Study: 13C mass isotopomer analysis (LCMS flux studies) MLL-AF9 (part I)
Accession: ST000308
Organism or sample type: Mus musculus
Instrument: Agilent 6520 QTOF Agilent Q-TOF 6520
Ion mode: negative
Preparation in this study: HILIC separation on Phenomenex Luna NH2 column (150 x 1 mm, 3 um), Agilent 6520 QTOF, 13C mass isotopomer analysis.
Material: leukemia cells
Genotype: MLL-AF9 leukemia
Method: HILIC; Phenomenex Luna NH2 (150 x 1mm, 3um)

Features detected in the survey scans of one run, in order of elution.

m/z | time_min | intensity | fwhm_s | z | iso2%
982.160 | 29.26 | 1.3e3 | 56 | - | -
981.278 | 29.27 | 2.0e3 | 30 | - | -
619.431 | 29.27 | 1.8e3 | 63 | - | -
592.400 | 29.27 | 1.7e3 | 9 | - | -
983.276 | 29.27 | 1.6e3 | 27 | 1 | -
826.553 | 29.27 | 1.6e3 | 39 | - | -
605.453 | 29.27 | 1.4e3 | 82 | - | -
772.202 | 29.31 | 2.5e3 | 52 | - | -
592.404 | 29.31 | 2.0e3 | 23 | - | -
923.190 | 29.31 | 1.7e3 | 32 | - | -
565.227 | 29.31 | 1.5e3 | 54 | - | -
171.139 | 29.31 | 1.5e3 | 10 | - | -
892.248 | 29.31 | 1.3e3 | 33 | - | -
750.529 | 29.31 | 1.3e3 | 5 | - | -
1027.196 | 29.32 | 5.6e3 | 49 | 1 | -
971.227 | 29.32 | 4.6e3 | 44 | 1 | -
981.153 | 29.32 | 1.3e3 | 68 | - | -
1031.195 | 29.34 | 2.1e3 | 42 | - | -
982.281 | 29.34 | 1.5e3 | 27 | - | -
601.514 | 29.36 | 1.3e3 | 39 | - | -
769.192 | 29.37 | 4.8e3 | 57 | 1 | 97
915.585 | 29.37 | 2.8e3 | 38 | - | -
466.170 | 29.39 | 1.9e3 | 18 | - | -
680.471 | 29.41 | 2.0e3 | 114 | - | -
727.522 | 29.46 | 1.8e3 | 37 | - | -
465.168 | 29.47 | 4.5e3 | 8 | - | -
680.569 | 29.47 | 1.4e3 | 26 | 1 | -
271.101 | 29.49 | 1.8e3 | 8 | - | -
329.089 | 29.49 | 1.4e3 | 13 | - | -
479.173 | 29.49 | 1.3e3 | 30 | - | -
737.209 | 29.52 | 2.6e3 | 57 | 1 | -
786.244 | 29.52 | 1.7e3 | 38 | - | -
565.226 | 29.56 | 1.4e3 | 25 | 1 | -
660.504 | 29.59 | 1.6e3 | 15 | - | -
261.058 | 29.59 | 1.5e3 | 14 | - | -
593.132 | 29.59 | 1.3e3 | 12 | - | -
840.561 | 29.61 | 3.3e3 | 46 | 1 | -
603.297 | 29.61 | 1.6e3 | 40 | 1 | -
331.103 | 29.62 | 1.2e3 | 13 | - | -
784.247 | 29.64 | 2.8e3 | 40 | - | -
739.204 | 29.64 | 2.0e3 | 48 | - | -
780.496 | 29.66 | 1.3e3 | 9 | - | -
785.243 | 29.67 | 3.0e3 | 33 | - | -
921.524 | 29.67 | 2.0e3 | 38 | 1 | -
366.265 | 29.67 | 1.9e3 | 60 | - | -
359.116 | 29.67 | 1.6e3 | 54 | - | -
685.602 | 29.67 | 1.3e3 | 69 | - | -
783.245 | 29.69 | 4.1e3 | 40 | - | -
297.151 | 29.69 | 2.3e3 | 105 | - | -
329.286 | 29.69 | 1.6e3 | 41 | - | -
271.154 | 29.69 | 1.5e3 | 34 | - | -
862.625 | 29.71 | 1.4e3 | 34 | - | -
365.263 | 29.74 | 5.9e3 | 74 | - | -
686.602 | 29.76 | 1.6e3 | 16 | - | -
271.099 | 29.77 | 2.1e3 | 22 | - | -
867.575 | 29.79 | 2.0e3 | 43 | 1 | -
121.029 | 29.81 | 1.3e3 | 141 | - | -
795.308 | 29.86 | 3.7e3 | 33 | - | -
407.155 | 29.86 | 1.4e3 | 24 | - | -
1043.246 | 29.86 | 1.3e3 | 89 | - | -
281.246 | 29.86 | 1.3e3 | 22 | - | -
525.318 | 29.87 | 1.7e3 | 71 | - | -
644.436 | 29.87 | 1.7e3 | 124 | - | -
1041.247 | 29.87 | 1.4e3 | 78 | - | -
775.150 | 29.89 | 1.5e3 | 130 | - | -
956.977 | 29.89 | 1.4e3 | 7 | - | -
329.092 | 29.91 | 1.4e3 | 26 | - | -
171.137 | 29.92 | 1.7e3 | 87 | - | -
794.309 | 29.94 | 5.4e3 | 33 | - | -
796.308 | 29.94 | 1.4e3 | 26 | - | -
677.502 | 29.96 | 1.9e3 | 13 | - | -
519.259 | 29.96 | 1.6e3 | 5 | - | -
466.146 | 29.97 | 2.1e3 | 11 | - | -
248.043 | 30.01 | 1.3e3 | 58 | - | -
388.132 | 30.01 | 1.2e3 | 20 | - | -
598.539 | 30.02 | 2.5e3 | 121 | - | -
660.508 | 30.04 | 1.3e3 | 16 | - | -
645.447 | 30.06 | 1.4e3 | 66 | - | -
519.266 | 30.07 | 1.5e3 | 6 | - | -
525.316 | 30.09 | 1.9e3 | 18 | - | -
765.555 | 30.09 | 1.3e3 | 7 | - | -
143.106 | 30.11 | 2.3e3 | 212 | - | -
345.089 | 30.12 | 2.3e3 | 11 | - | -
445.132 | 30.12 | 2.2e3 | 13 | - | -
599.541 | 30.14 | 1.3e3 | 49 | - | -
762.558 | 30.16 | 4.4e3 | 133 | 1 | -
679.484 | 30.16 | 1.6e3 | 32 | - | -
751.484 | 30.16 | 1.3e3 | 10 | - | -
479.173 | 30.17 | 1.5e3 | 123 | - | -
271.154 | 30.17 | 1.4e3 | 44 | - | -
951.217 | 30.17 | 1.3e3 | 64 | - | -
1102.334 | 30.19 | 1.8e3 | 27 | 1 | -
593.258 | 30.19 | 1.6e3 | 20 | 1 | 61
227.200 | 30.19 | 1.4e3 | 56 | - | -
465.147 | 30.21 | 5.3e3 | 94 | - | -
997.014 | 30.21 | 1.5e3 | 8 | - | -
643.433 | 30.22 | 3.8e3 | 192 | - | -
293.175 | 30.22 | 1.5e3 | 59 | - | -
443.241 | 30.24 | 3.4e3 | 12 | - | -
359.118 | 30.26 | 1.5e3 | 26 | - | -
714.192 | 30.27 | 1.3e3 | 11 | - | -
1101.335 | 30.29 | 2.2e3 | 31 | - | -
289.057 | 30.31 | 2.2e3 | 13 | - | -
345.091 | 30.31 | 2.0e3 | 8 | - | -
466.151 | 30.31 | 1.9e3 | 7 | - | -
949.217 | 30.31 | 1.8e3 | 45 | - | -
1103.327 | 30.31 | 1.7e3 | 11 | - | -
892.592 | 30.32 | 2.0e3 | 52 | - | -
852.523 | 30.32 | 1.6e3 | 4 | - | -
593.131 | 30.34 | 1.2e3 | 50 | - | -
271.099 | 30.36 | 2.5e3 | 84 | - | -
445.226 | 30.39 | 1.7e3 | 15 | - | -
798.549 | 30.41 | 2.8e3 | 184 | - | -
780.485 | 30.42 | 1.4e3 | 6 | - | -
852.535 | 30.46 | 1.4e3 | 16 | - | -
283.263 | 30.47 | 3.1e3 | 101 | 1 | -
466.141 | 30.47 | 2.2e3 | 9 | - | -
525.140 | 30.47 | 1.4e3 | 128 | - | -
441.259 | 30.49 | 2.7e3 | 18 | - | -
331.105 | 30.49 | 1.5e3 | 9 | - | -
467.139 | 30.51 | 1.3e3 | 16 | - | -
890.253 | 30.56 | 5.8e3 | 71 | - | -
903.303 | 30.57 | 2.6e3 | 49 | - | -
445.230 | 30.59 | 1.6e3 | 18 | - | -
527.312 | 30.59 | 1.4e3 | 46 | - | -
331.100 | 30.59 | 1.4e3 | 51 | - | -
893.251 | 30.61 | 1.8e3 | 64 | - | -
857.267 | 30.61 | 1.5e3 | 55 | - | -
905.302 | 30.62 | 2.3e3 | 34 | 1 | -
359.115 | 30.64 | 1.7e3 | 42 | - | -
339.198 | 30.64 | 1.6e3 | 62 | - | -
891.250 | 30.66 | 5.9e3 | 75 | - | -
466.140 | 30.66 | 2.4e3 | 7 | - | -
904.306 | 30.67 | 2.1e3 | 42 | - | -
679.491 | 30.67 | 1.6e3 | 10 | - | -
852.530 | 30.69 | 1.7e3 | 26 | 1 | -
854.508 | 30.69 | 1.5e3 | 163 | - | -
751.537 | 30.69 | 1.4e3 | 11 | - | -
892.251 | 30.71 | 3.6e3 | 69 | - | -
256.235 | 30.76 | 1.3e3 | 147 | - | -
678.490 | 30.81 | 1.9e3 | 8 | - | -
850.597 | 30.84 | 3.0e3 | 50 | - | -
660.544 | 30.84 | 1.4e3 | 5 | - | -
519.271 | 30.86 | 1.5e3 | 51 | - | -
331.099 | 30.86 | 1.3e3 | 8 | - | -
678.483 | 30.87 | 1.9e3 | 20 | - | -
751.528 | 30.89 | 1.5e3 | 12 | - | -
345.088 | 30.91 | 2.5e3 | 29 | - | -
600.232 | 30.92 | 1.7e3 | 176 | - | -
851.588 | 30.94 | 1.6e3 | 69 | - | -
780.482 | 30.96 | 1.8e3 | 50 | - | -
329.092 | 30.97 | 1.5e3 | 63 | - | -
849.594 | 30.99 | 6.1e3 | 58 | - | -
660.532 | 30.99 | 1.4e3 | 6 | - | -
330.916 | 31.01 | 1.4e3 | 13 | - | -
274.053 | 31.01 | 1.4e3 | 7 | - | -
678.493 | 31.02 | 1.4e3 | 7 | - | -
561.319 | 31.04 | 2.1e3 | 85 | - | -
121.029 | 31.06 | 1.3e3 | 73 | - | -
815.566 | 31.07 | 2.9e3 | 80 | 1 | -
466.145 | 31.07 | 2.0e3 | 7 | - | -
326.032 | 31.09 | 2.1e3 | 21 | - | -
119.034 | 31.11 | 3.3e3 | 232 | - | -
593.131 | 31.11 | 1.5e3 | 100 | - | -
660.542 | 31.11 | 1.4e3 | 14 | - | -
681.561 | 31.12 | 2.2e3 | 16 | - | -
303.232 | 31.12 | 1.8e3 | 75 | - | -
683.569 | 31.12 | 1.4e3 | 30 | - | -
519.267 | 31.14 | 1.5e3 | 7 | - | -
687.610 | 31.17 | 1.8e3 | 9 | - | -
864.602 | 31.19 | 1.6e3 | 26 | - | -
303.230 | 31.21 | 1.5e3 | 36 | - | -
678.501 | 31.21 | 1.5e3 | 16 | - | -
445.229 | 31.24 | 1.7e3 | 64 | 1 | -
868.603 | 31.26 | 1.8e3 | 123 | - | -
542.469 | 31.26 | 1.6e3 | 97 | - | -
328.034 | 31.26 | 1.3e3 | 18 | - | -
331.099 | 31.26 | 1.3e3 | 18 | - | -
814.562 | 31.27 | 5.3e3 | 80 | - | -
525.318 | 31.27 | 5.0e3 | 43 | 1 | 47
824.570 | 31.27 | 3.0e3 | 182 | - | -
660.550 | 31.27 | 1.4e3 | 10 | - | -
816.576 | 31.32 | 1.4e3 | 18 | - | -
777.560 | 31.34 | 1.4e3 | 131 | - | -
519.273 | 31.36 | 1.9e3 | 31 | - | -
586.501 | 31.37 | 1.6e3 | 112 | - | -
439.282 | 31.39 | 2.4e3 | 56 | - | -
678.511 | 31.41 | 1.3e3 | 18 | - | -
289.059 | 31.42 | 2.3e3 | 97 | - | -
765.569 | 31.42 | 1.4e3 | 37 | - | -
850.598 | 31.44 | 2.2e3 | 6 | - | -
862.649 | 31.44 | 1.4e3 | 97 | - | -
849.607 | 31.46 | 3.6e3 | 11 | - | -
661.519 | 31.46 | 2.1e3 | 21 | - | -
539.323 | 31.46 | 1.6e3 | 46 | - | -
249.974 | 31.46 | 1.5e3 | 50 | - | -
644.438 | 31.46 | 1.4e3 | 65 | - | -
660.547 | 31.47 | 1.7e3 | 7 | - | -
463.324 | 31.47 | 1.4e3 | 84 | - | -
816.571 | 31.49 | 1.3e3 | 33 | - | -
